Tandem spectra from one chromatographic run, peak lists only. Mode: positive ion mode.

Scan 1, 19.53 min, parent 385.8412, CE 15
|Ion m/z|Relative|
|-----|-----|
|257.8465|1000|
|298.8413|1000|
|212.8626|927|
|265.7974|927|
|327.8073|906|
|259.7802|829|
|177.0632|756|
|188.9140|708|
|117.9115|683|
|229.8276|683|
|309.7958|659|
|342.7271|659|
|147.9978|634|
|202.8541|634|
|256.8491|634|
|277.8289|634|
|207.8229|610|
|235.8232|585|
|144.9306|561|
|272.8547|561|
|279.8325|561|
|302.7631|561|
|311.7975|561|
|298.7940|537|
|312.2178|537|
|335.8671|537|
|177.1271|512|
|212.8352|512|
|245.9756|512|
|297.8409|512|
|326.8037|512|
|278.3371|488|
|318.0724|488|
|371.8065|488|
|239.8719|463|
|248.8185|463|

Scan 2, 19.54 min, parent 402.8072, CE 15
|Ion m/z|Relative|
|-----|-----|
|262.9398|1000|
|335.1462|929|
|217.9936|732|
|226.8420|714|
|128.8980|661|
|339.8007|625|
|266.7956|607|
|298.8023|571|
|250.8047|553|
|272.7809|536|
|249.8849|518|
|342.9214|464|
|144.9513|447|
|289.7535|428|
|367.7556|428|
|322.8225|411|
|274.8205|393|
|323.2744|393|
|326.8170|393|
|256.8073|375|
|289.0133|357|
|252.8477|339|
|328.7628|339|
|321.8380|322|
|345.8130|322|
|361.8888|322|
|212.8496|286|
|249.8347|286|
|279.8304|286|
|294.7973|286|
|294.8159|286|
|206.8969|268|
|228.8247|268|
|295.8015|268|
|303.2397|268|
|323.2510|268|

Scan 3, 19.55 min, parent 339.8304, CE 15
|Ion m/z|Relative|
|-----|-----|
|282.8124|1000|
|224.9117|745|
|205.8424|542|
|291.8253|525|
|334.0393|525|
|276.8714|491|
|276.8281|475|
|283.8093|475|
|190.8438|468|
|204.0188|441|
|187.8906|424|
|168.9240|407|
|284.8111|390|
|215.8397|388|
|171.8614|385|
|276.0146|356|
|306.3810|356|
|173.8728|339|
|283.8433|339|
|166.9432|322|
|283.2610|305|
|248.8557|288|
|264.8497|288|
|278.8554|288|
|243.8124|271|
|250.8405|254|
|187.8267|237|
|207.8793|237|
|292.8398|237|
|190.8388|230|

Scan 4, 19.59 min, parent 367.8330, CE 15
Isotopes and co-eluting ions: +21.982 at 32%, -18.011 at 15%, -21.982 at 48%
|Ion m/z|Relative|
|-----|-----|
|204.8304|1000|
|209.8707|597|
|308.1538|569|
|278.2840|528|
|277.8060|514|
|214.8441|486|
|274.1235|472|
|322.8396|389|
|324.0764|361|
|282.8123|347|
|274.8062|333|
|148.0588|306|
|231.8430|306|
|285.7936|306|
|132.9084|278|
|202.9191|278|
|266.7960|264|
|308.8463|264|
|309.3766|264|
|311.8364|264|
|343.2005|264|
|230.9752|250|
|265.1049|250|
|277.8886|250|
|261.8223|236|
|139.0243|222|
|144.9290|222|
|244.7877|222|
|272.9759|222|
|324.7950|222|
|249.8324|208|
|286.8222|208|
|291.8358|208|
|323.1227|208|
|211.8749|194|
|302.8917|194|

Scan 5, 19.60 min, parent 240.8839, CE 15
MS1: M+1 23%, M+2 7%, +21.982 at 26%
|Ion m/z|Relative|
|-----|-----|
|198.0640|1000|
|193.8771|800|
|204.8325|800|
|133.9106|633|
|108.0531|567|
|180.9212|467|

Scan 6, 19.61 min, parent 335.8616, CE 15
|Ion m/z|Relative|
|-----|-----|
|206.9005|1000|
|247.7540|672|
|263.8206|672|
|203.8450|625|
|234.8681|609|
|224.9139|551|
|188.8399|547|
|256.8483|469|
|180.9028|453|
|280.7978|438|
|171.8551|422|
|207.8807|420|
|190.8373|406|
|278.8311|406|
|278.8856|375|
|180.8928|359|
|149.9048|344|
|203.0805|344|
|206.8499|344|
|207.8713|344|
|192.8295|312|
|271.8394|312|
|286.9186|312|
|274.3134|312|
|138.9155|310|
|205.8407|308|
|171.8742|281|
|187.8310|281|
|247.9296|281|
|224.9075|268|
|188.8621|250|
|225.9139|250|
|132.9264|234|
|242.9048|234|
|251.7892|234|
|254.8257|234|

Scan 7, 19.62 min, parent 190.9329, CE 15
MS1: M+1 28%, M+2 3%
|Ion m/z|Relative|
|-----|-----|
|191.0822|1000|

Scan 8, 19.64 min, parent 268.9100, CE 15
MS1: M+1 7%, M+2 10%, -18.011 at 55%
|Ion m/z|Relative|
|-----|-----|
|178.0836|1000|
|205.8846|971|
|138.9129|912|
|254.8844|912|
|209.8680|792|
|198.2127|735|
|157.0624|706|
|155.1906|676|
|194.8690|647|
|209.8734|620|
|181.9442|618|
|127.8880|588|
|193.0635|559|
|131.9860|529|
|226.9243|529|
|133.8974|525|
|171.8567|500|
|193.1011|471|
|210.8819|441|
|213.0169|441|
|124.8782|412|
|252.9464|412|

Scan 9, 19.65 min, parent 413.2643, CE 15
|Ion m/z|Relative|
|-----|-----|
|206.8696|1000|
|399.1123|906|
|301.1388|792|
|337.7805|773|
|357.7988|773|
|242.8584|736|
|327.8081|698|
|334.8660|698|
|171.8581|679|
|366.9021|679|
|325.7728|660|
|177.0333|585|
|261.7870|585|
|365.8836|585|
|328.0759|566|
|137.0582|547|
|333.7755|509|
|385.6655|509|
|355.7564|498|
|205.8469|490|
|353.7695|490|
|370.8258|490|
|413.2632|490|
|283.8209|472|
|106.1073|453|
|303.1533|453|
|355.8089|453|
|357.7574|453|
|329.7994|443|
|283.8125|434|
|195.0009|415|
|287.7660|415|
|329.8061|406|
|380.7608|396|
|196.0789|377|
|201.8316|358|

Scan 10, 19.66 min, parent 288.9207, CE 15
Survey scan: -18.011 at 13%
|Ion m/z|Relative|
|-----|-----|
|229.8767|1000|
|214.8339|758|
|170.8868|693|
|194.9238|677|
|192.8665|645|
|251.9001|548|
|244.8591|500|
|215.7851|484|
|217.8897|419|
|198.8691|371|
|254.8565|371|
|172.8628|355|
|211.8635|339|
|212.8246|339|
|232.8325|339|
|196.8711|306|
|232.8217|306|
|233.0525|290|
|232.9012|274|
|132.9053|272|
|223.1214|258|
|180.8608|256|
|193.8605|242|
|211.1551|242|
|212.8798|242|
|213.8626|242|
|214.8785|242|
|197.8749|226|

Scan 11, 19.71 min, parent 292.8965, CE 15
|Ion m/z|Relative|
|-----|-----|
|227.8841|1000|
|232.8223|978|
|198.9000|977|
|116.8717|930|
|228.8147|907|
|164.8763|744|
|180.1756|721|
|149.9852|674|
|169.8700|674|
|234.8308|628|
|252.0867|628|
|206.9006|604|
|202.8975|582|
|172.1653|558|
|286.7856|558|
|236.8746|535|
|209.8701|488|
|257.9291|465|
|167.8673|442|
|213.2505|442|
|237.8813|442|
|182.9320|395|
|134.0466|393|
|139.9064|372|
|200.8730|372|
|211.8844|372|
|232.8292|372|
|158.9821|349|
|201.8906|349|
|204.8303|349|
|219.8918|349|
|188.8629|326|
|208.9803|326|

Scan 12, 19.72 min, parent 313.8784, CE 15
|Ion m/z|Relative|
|-----|-----|
|171.8595|1000|
|122.9767|833|
|279.8686|792|
|117.9318|667|
|196.8616|667|
|232.8781|667|
|237.0652|604|
|268.9141|583|
|139.9813|562|
|220.8273|542|
|235.8781|542|
|196.9184|521|
|140.0172|479|
|248.9126|479|
|140.9590|458|
|195.1153|458|
|222.8479|458|
|276.7681|458|
|267.8434|438|
|173.8404|417|
|254.8775|417|
|159.0824|396|
|188.8328|396|
|205.8433|396|
|212.8383|396|
|212.8728|396|
|144.8665|375|
|236.8278|375|
|214.8582|354|
|242.8648|354|
|308.9731|354|
|172.8571|333|
|248.8196|312|
|162.8778|292|

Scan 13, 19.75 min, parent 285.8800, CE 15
|Ion m/z|Relative|
|-----|-----|
|209.8705|1000|
|209.8770|766|
|192.8737|351|
|208.8907|315|
|250.9014|280|
|131.0173|250|
|227.8869|243|
|133.9714|214|
|253.0699|214|
|154.0541|208|
|227.8795|201|
|168.9286|167|
|138.9310|161|
|144.0879|161|
|253.8910|155|
|174.8802|149|
|212.8436|149|
|277.0932|149|
|246.1401|131|
|212.8702|119|
|211.8797|116|
|158.9784|113|
|194.0221|113|
|197.0288|113|
|215.0906|107|
|268.9106|107|
|211.8732|101|
|202.8229|100|
|212.0331|95|
|111.8694|89|
|130.9074|89|
|139.8531|89|
|210.8745|89|
|211.8378|89|
|226.8795|89|
|230.8789|89|

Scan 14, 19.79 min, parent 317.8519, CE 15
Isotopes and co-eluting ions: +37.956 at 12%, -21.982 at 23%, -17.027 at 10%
|Ion m/z|Relative|
|-----|-----|
|222.8374|1000|
|255.8450|880|
|156.8909|810|
|284.7965|810|
|253.8522|762|
|128.8698|738|
|280.1356|643|
|164.9331|571|
|224.9030|571|
|282.8210|548|
|145.0843|524|
|136.9408|500|
|155.9236|452|
|172.8598|428|
|312.8117|428|
|197.8622|405|
|272.8941|405|
|206.8265|400|
|178.9702|399|
|180.8955|381|
|189.0013|381|
|138.9108|357|
|214.9459|357|
|283.8667|357|

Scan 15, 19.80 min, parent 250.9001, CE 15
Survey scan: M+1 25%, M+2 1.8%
|Ion m/z|Relative|
|-----|-----|
|118.9213|1000|
|150.9148|947|
|126.9020|658|
|166.9206|658|
|167.8651|658|
|171.8585|553|
|218.9358|500|
|151.9185|496|
|186.8332|447|
|132.9053|395|
|181.9221|368|
|187.8340|368|

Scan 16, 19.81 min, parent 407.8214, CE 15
|Ion m/z|Relative|
|-----|-----|
|172.8638|1000|
|282.8126|1000|
|332.2959|768|
|227.8180|677|
|261.2936|661|
|264.7994|643|
|300.1234|643|
|326.7979|612|
|261.7728|607|
|274.8057|607|
|326.8044|603|
|261.8082|589|
|347.8155|589|
|318.8631|571|
|329.8107|571|
|276.8287|562|
|273.8168|554|
|276.8189|545|
|230.8690|536|
|127.9784|518|
|197.1116|518|
|316.8293|518|
|362.8270|518|
|235.8556|482|
|284.8059|482|
|306.7902|482|
|329.0002|482|
|249.8502|464|
|304.7985|447|
|326.9472|447|
|285.0365|428|
|392.8085|428|
|258.8250|411|
|276.8964|411|
|224.9086|393|
|256.7931|393|

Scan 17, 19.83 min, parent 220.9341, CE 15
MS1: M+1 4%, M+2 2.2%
|Ion m/z|Relative|
|-----|-----|
|163.1611|1000|
|115.0525|736|
|204.8855|543|
|150.9175|457|
|184.0702|428|
|188.8580|428|

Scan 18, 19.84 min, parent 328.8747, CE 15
|Ion m/z|Relative|
|-----|-----|
|287.8441|1000|
|249.8335|366|
|270.8452|352|
|285.0736|342|
|289.8367|342|
|270.8526|331|
|271.1156|325|
|194.8905|317|
|285.8514|317|
|248.8311|293|
|269.8370|293|
|189.8356|285|
|210.8475|285|
|270.8348|276|
|250.8339|268|
|144.9297|244|
|187.8340|244|
|268.8712|236|
|188.9440|228|
|240.8756|219|
|165.8915|219|
|271.1467|203|
|287.1140|203|
|197.1351|195|
|197.8608|187|
|219.8579|187|
|269.8070|187|
|140.9189|179|
|214.8293|179|
|167.8235|171|
|200.8823|171|
|184.8921|163|
|199.8277|154|
|223.9930|154|
|225.8520|154|
|234.8472|154|

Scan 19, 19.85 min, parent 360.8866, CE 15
|Ion m/z|Relative|
|-----|-----|
|224.9122|1000|
|248.8035|759|
|218.9652|604|
|229.8671|526|
|344.8706|465|
|222.9084|449|
|144.9325|372|
|226.8817|372|
|172.8569|368|
|180.8970|356|
|303.7995|341|
|211.1492|325|
|273.8250|325|
|296.9161|325|
|184.8828|310|
|198.8559|310|
|162.9127|309|
|166.9227|294|
|214.8356|294|
|232.0187|294|
|274.8826|294|
|295.1231|294|
|309.7978|294|
|273.1478|279|
|283.8497|279|
|298.8185|279|
|353.8164|279|
|264.9080|262|
|216.0388|261|
|248.8339|248|
|302.7814|248|
|224.9045|239|
|231.8708|232|
|286.7907|232|
|325.8021|232|
|339.2254|232|

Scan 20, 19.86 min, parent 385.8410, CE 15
|Ion m/z|Relative|
|-----|-----|
|277.8318|1000|
|254.8402|800|
|164.0476|689|
|267.8041|689|
|267.8118|689|
|216.8941|642|
|256.8423|600|
|256.8562|600|
|381.7936|600|
|118.9221|578|
|263.7873|578|
|321.8247|578|
|326.7971|578|
|278.8385|556|
|279.8387|556|
|258.8215|511|
|281.8042|511|
|292.1533|511|
|298.7505|511|
|313.7708|489|
|236.8279|467|
|251.8671|467|
|271.0496|467|
|213.8381|444|
|239.7976|444|
|255.8205|444|
|274.9037|443|
|235.8303|422|
|274.8316|422|
|276.8249|422|
|266.8003|421|
|271.8502|400|
|206.8882|378|
|247.1547|378|
|318.1317|378|
|339.8296|378|

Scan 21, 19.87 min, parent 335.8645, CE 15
|Ion m/z|Relative|
|-----|-----|
|254.8461|1000|
|260.9007|977|
|206.8992|932|
|317.8511|864|
|136.9314|795|
|224.9139|795|
|191.8571|727|
|180.8974|682|
|252.8752|659|
|223.8529|636|
|234.8647|568|
|210.0132|523|
|299.0433|500|
|202.8444|477|
|215.1665|477|
|132.9052|455|
|207.9003|455|
|232.8558|432|
|262.8503|432|
|284.1220|432|
|187.1517|427|
|222.8928|409|
|234.8342|409|
|270.8422|409|
|271.8431|409|
|292.8230|409|
|333.3446|409|
|134.9413|364|
|244.8732|364|
|253.8492|364|
|273.8232|364|
|289.8201|364|
|317.8629|364|
|110.9751|341|
|147.9951|341|
|171.8545|341|

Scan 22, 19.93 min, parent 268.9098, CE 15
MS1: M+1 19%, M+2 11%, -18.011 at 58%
|Ion m/z|Relative|
|-----|-----|
|180.9425|1000|
|206.1779|850|
|171.8615|750|
|210.8795|735|
|226.8979|675|
|206.8940|650|
|251.8718|650|
|138.9153|600|
|174.8743|575|
|210.8849|564|
|222.9125|550|
|268.9106|525|
|208.0818|500|
|230.8976|475|
|178.9088|417|
|169.0578|400|
|209.8701|375|
|212.8803|375|
|227.8868|375|
|204.9057|350|

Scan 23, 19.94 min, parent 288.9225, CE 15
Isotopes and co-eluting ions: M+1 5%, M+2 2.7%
|Ion m/z|Relative|
|-----|-----|
|286.3073|1000|
|201.8692|807|
|286.8437|772|
|133.9266|737|
|229.8789|702|
|186.8559|491|
|172.8713|449|
|149.9093|438|
|269.9114|421|
|178.8558|404|
|200.8871|386|
|211.8772|386|
|172.8650|372|
|192.8832|351|
|233.8599|351|
|121.0532|333|
|192.8696|333|
|212.8695|333|
|230.0881|298|
|135.9218|281|
|156.8896|281|
|216.8707|281|
|165.8689|263|
|252.9365|263|

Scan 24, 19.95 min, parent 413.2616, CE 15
|Ion m/z|Relative|
|-----|-----|
|357.8040|1000|
|264.7871|781|
|333.9575|734|
|265.8055|609|
|332.6641|594|
|329.8083|562|
|302.9227|500|
|249.8387|469|
|394.7817|453|
|351.7812|438|
|397.8273|438|
|122.9477|436|
|256.8493|422|
|282.8084|422|
|245.9120|406|
|154.9311|359|
|320.0798|359|
|327.8088|359|
|400.0864|359|
|247.7817|358|
|258.8741|344|
|347.9949|344|
|256.8424|334|
|266.8075|328|
|279.8357|328|
|261.7799|312|
|262.7576|312|
|304.8442|312|
|327.8647|312|
|349.8164|312|
|379.7814|312|
|140.9604|297|
|222.9316|297|
|234.9025|297|
|258.9129|297|
|284.8635|297|

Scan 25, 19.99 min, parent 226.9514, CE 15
|Ion m/z|Relative|
|-----|-----|
|128.8947|1000|
|158.9308|786|
|149.9100|774|
|184.1019|607|
|149.9052|583|
|156.8855|536|
|180.8526|536|

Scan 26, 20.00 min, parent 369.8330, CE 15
|Ion m/z|Relative|
|-----|-----|
|197.0077|1000|
|266.8395|860|
|128.0648|820|
|288.7829|820|
|270.8458|800|
|117.9332|700|
|269.8395|660|
|230.8446|640|
|309.7977|640|
|141.1033|620|
|255.0349|620|
|249.8335|604|
|294.8166|600|
|178.9029|560|
|205.8750|540|
|175.8148|500|
|330.8028|500|
|207.8760|480|
|291.8585|480|
|310.2553|480|
|351.8210|460|
|183.8447|456|
|191.9360|440|
|172.8604|420|
|219.9073|420|
|224.8288|420|
|210.8407|416|
|259.2766|380|
|289.7909|380|
|289.8513|380|
|186.9096|360|
|278.7909|360|
|171.8567|340|
|285.7801|340|
|211.8958|320|
|304.8347|320|

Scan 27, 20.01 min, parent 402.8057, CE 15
|Ion m/z|Relative|
|-----|-----|
|294.8314|1000|
|217.2208|867|
|282.7976|711|
|160.8825|645|
|356.8004|645|
|298.7994|622|
|230.8019|556|
|266.7996|556|
|363.9096|556|
|270.8041|533|
|351.8053|533|
|255.8564|489|
|267.7962|489|
|280.8166|467|
|268.8202|444|
|314.0349|444|
|329.8234|444|
|386.7245|444|
|190.9861|422|
|236.8505|422|
|294.7981|422|
|322.7523|422|
|344.7691|422|
|301.8333|400|
|319.7929|378|
|283.3510|355|
|289.8647|355|
|214.8314|333|
|249.8019|333|
|265.8010|333|
|276.9373|333|
|278.8239|333|
|282.8129|333|
|300.8614|333|
|303.7926|333|
|324.8063|333|

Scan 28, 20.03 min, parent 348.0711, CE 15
|Ion m/z|Relative|
|-----|-----|
|204.8352|1000|
|266.8333|522|
|248.8244|406|
|283.1322|308|
|265.8321|285|
|309.7972|285|
|277.8040|253|
|249.8373|250|
|267.8425|228|
|258.8694|218|
|223.9095|191|
|287.8483|187|
|310.7965|160|
|214.8841|156|
|293.8315|148|
|222.8396|133|
|254.8414|117|
|214.8567|113|
|251.8458|109|
|273.8056|109|
|136.0419|105|
|182.8268|101|
|289.8405|101|
|290.8200|101|
|194.8629|86|
|226.9004|86|
|310.8077|86|
|311.8480|86|
|284.8445|82|
|206.8321|78|
|220.8516|78|
|178.8498|74|
|194.8772|74|
|240.9097|74|
|259.8271|74|
|290.8754|74|

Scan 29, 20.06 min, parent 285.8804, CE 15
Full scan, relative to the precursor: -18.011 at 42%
|Ion m/z|Relative|
|-----|-----|
|209.8717|1000|
|209.8761|824|
|229.8726|256|
|183.0416|251|
|227.8816|241|
|250.8994|235|
|213.8611|215|
|210.8819|193|
|104.9245|178|
|209.8992|167|
|189.8644|147|
|229.0726|136|
|228.8907|131|
|192.8756|110|
|208.8693|110|
|227.0593|109|
|192.8842|99|
|269.9453|99|
|185.9726|94|
|267.8316|89|
|157.0991|88|
|138.9928|84|
|197.0154|78|
|266.8444|78|
|189.9954|73|

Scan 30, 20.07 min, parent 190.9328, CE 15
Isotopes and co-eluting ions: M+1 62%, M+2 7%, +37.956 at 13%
|Ion m/z|Relative|
|-----|-----|
|134.8981|1000|
|173.8497|714|

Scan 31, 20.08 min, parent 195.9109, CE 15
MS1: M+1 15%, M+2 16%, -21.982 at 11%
|Ion m/z|Relative|
|-----|-----|
|131.0628|1000|
|110.1283|933|

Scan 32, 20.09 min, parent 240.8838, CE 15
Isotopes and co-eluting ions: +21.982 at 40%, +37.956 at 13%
|Ion m/z|Relative|
|-----|-----|
|173.0194|1000|
|207.9217|489|
|152.0577|362|
|167.0890|319|
|178.9229|319|

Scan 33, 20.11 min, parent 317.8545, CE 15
|Ion m/z|Relative|
|-----|-----|
|209.9931|1000|
|204.8972|958|
|188.8719|854|
|215.8453|854|
|286.7901|792|
|171.9183|771|
|233.8306|688|
|273.8878|688|
|196.8284|667|
|284.8226|625|
|232.8285|609|
|196.8710|604|
|222.8896|521|
|199.8275|479|
|304.7984|479|
|150.9175|458|
|300.8054|438|
|128.8723|417|
|255.8100|417|
|256.8842|417|
|273.8575|414|
|264.8440|396|
|216.8329|391|
|257.0139|374|
|260.8372|354|
|224.9932|333|
|299.8696|333|
|193.8463|312|
|212.8713|312|
|229.8473|312|
|279.2159|312|
|296.8623|312|
|246.8641|292|
|284.0688|292|
|232.8237|222|

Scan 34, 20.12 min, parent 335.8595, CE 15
|Ion m/z|Relative|
|-----|-----|
|273.8591|1000|
|180.8971|450|
|250.8339|450|
|171.8619|408|
|187.8340|325|
|206.8394|275|
|224.9135|267|
|334.0716|267|
|191.8348|248|
|277.8441|233|
|188.8352|226|
|270.9108|200|
|263.1188|192|
|140.9605|183|
|162.9126|183|
|235.8300|167|
|261.2636|167|
|204.8280|158|
|270.8601|158|
|273.8095|158|
|206.9019|150|
|249.8415|150|
|217.8324|142|
|188.8305|141|
|191.8313|135|
|189.8478|133|
|196.8817|133|
|278.7965|133|
|140.9143|125|
|179.0345|125|
|280.8333|125|
|287.8030|125|
|172.8612|117|
|190.8293|117|
|233.0376|117|
|236.8934|117|

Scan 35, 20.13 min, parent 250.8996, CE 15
|Ion m/z|Relative|
|-----|-----|
|132.9037|1000|
|133.9151|833|
|222.0974|639|
|154.8119|514|
|178.9112|500|
|137.8742|486|
|120.9519|375|
|141.8724|375|
|180.8962|375|
|119.0699|361|
|169.9082|361|
|190.8564|306|
|154.0752|278|
|183.0034|278|
|167.9216|277|
|162.8803|236|
|219.8757|236|
|118.0689|208|
|182.8558|208|
|149.9036|194|

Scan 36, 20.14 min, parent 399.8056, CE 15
|Ion m/z|Relative|
|-----|-----|
|264.7962|1000|
|268.8665|916|
|308.8660|857|
|320.7509|857|
|323.2744|837|
|343.7890|837|
|192.0297|775|
|295.8660|775|
|249.8254|755|
|336.7850|755|
|252.0869|735|
|279.8698|714|
|293.8299|714|
|277.7939|694|
|186.9240|673|
|293.8058|673|
|337.8608|673|
|259.9514|653|
|318.7556|612|
|140.9204|592|
|254.8391|592|
|365.2621|592|
|335.8161|571|
|236.8699|531|
|234.8618|510|
|345.8974|510|
|235.8802|490|
|261.8046|490|
|341.7970|490|
|265.8086|449|
|248.8264|428|
|207.8429|408|
|214.9151|408|
|268.8775|402|
|263.7884|388|
|293.7886|388|

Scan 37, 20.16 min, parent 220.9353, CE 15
|Ion m/z|Relative|
|-----|-----|
|103.8880|1000|
|133.9015|508|
|167.9188|492|
|192.1650|381|
|209.0103|316|
|150.9148|302|
|202.1104|302|
|133.9150|281|
|132.9052|238|
|151.9208|238|
|166.0675|222|

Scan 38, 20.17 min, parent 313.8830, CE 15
|Ion m/z|Relative|
|-----|-----|
|209.8707|1000|
|212.8684|813|
|171.8583|770|
|127.0708|746|
|136.1117|729|
|187.1517|661|
|233.8415|654|
|233.8345|636|
|250.8280|610|
|189.8438|593|
|270.8740|593|
|176.1046|576|
|286.7956|576|
|293.8469|491|
|297.9011|475|
|118.9197|470|
|247.8371|456|
|230.9453|441|
|239.7984|441|
|242.1194|407|
|278.8968|407|
|148.0899|390|
|204.8312|390|
|195.8788|373|
|190.2249|356|
|244.8480|356|
|250.8427|356|
|279.8721|356|
|123.9220|339|
|180.8933|339|
|280.9079|339|
|247.8434|335|
|173.8590|322|
|188.8264|322|
|192.8785|322|
|204.8944|322|

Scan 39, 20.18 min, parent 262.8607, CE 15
|Ion m/z|Relative|
|-----|-----|
|182.9380|1000|
|114.9300|504|
|217.8544|471|
|137.9910|322|
|156.8936|322|
|168.9064|322|
|209.8753|264|
|195.1141|248|
|204.8605|247|
|198.9262|198|
|134.8958|182|
|200.8868|182|
|212.8664|174|
|219.8914|174|
|149.9170|165|
|172.8891|165|
|111.8664|149|
|174.9050|149|
|233.1009|149|
|176.8672|141|
|145.8401|132|
|198.2443|124|
|204.8318|124|
|199.1280|116|
|246.8881|116|

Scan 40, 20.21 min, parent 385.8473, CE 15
|Ion m/z|Relative|
|-----|-----|
|309.8000|1000|
|269.8073|977|
|175.0100|898|
|327.1217|877|
|133.0974|714|
|279.8604|694|
|165.0227|673|
|105.0697|611|
|161.0601|571|
|321.8535|571|
|206.8264|531|
|274.8167|531|
|296.0405|510|
|211.0599|490|
|229.1056|490|
|278.8272|490|
|269.8003|481|
|179.8480|469|
|248.9300|449|
|284.8345|449|
|308.7912|449|
|293.8298|428|
|304.8047|428|
|307.8316|428|
|225.0246|408|
|300.8222|408|
|331.1305|408|
|277.8313|388|
|292.8101|388|
|322.8299|388|
|323.8212|388|
|127.1119|379|
|254.9577|367|
|264.8048|367|
|211.1104|365|
|184.8863|347|

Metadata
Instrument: Waters SYNAPT G2-S
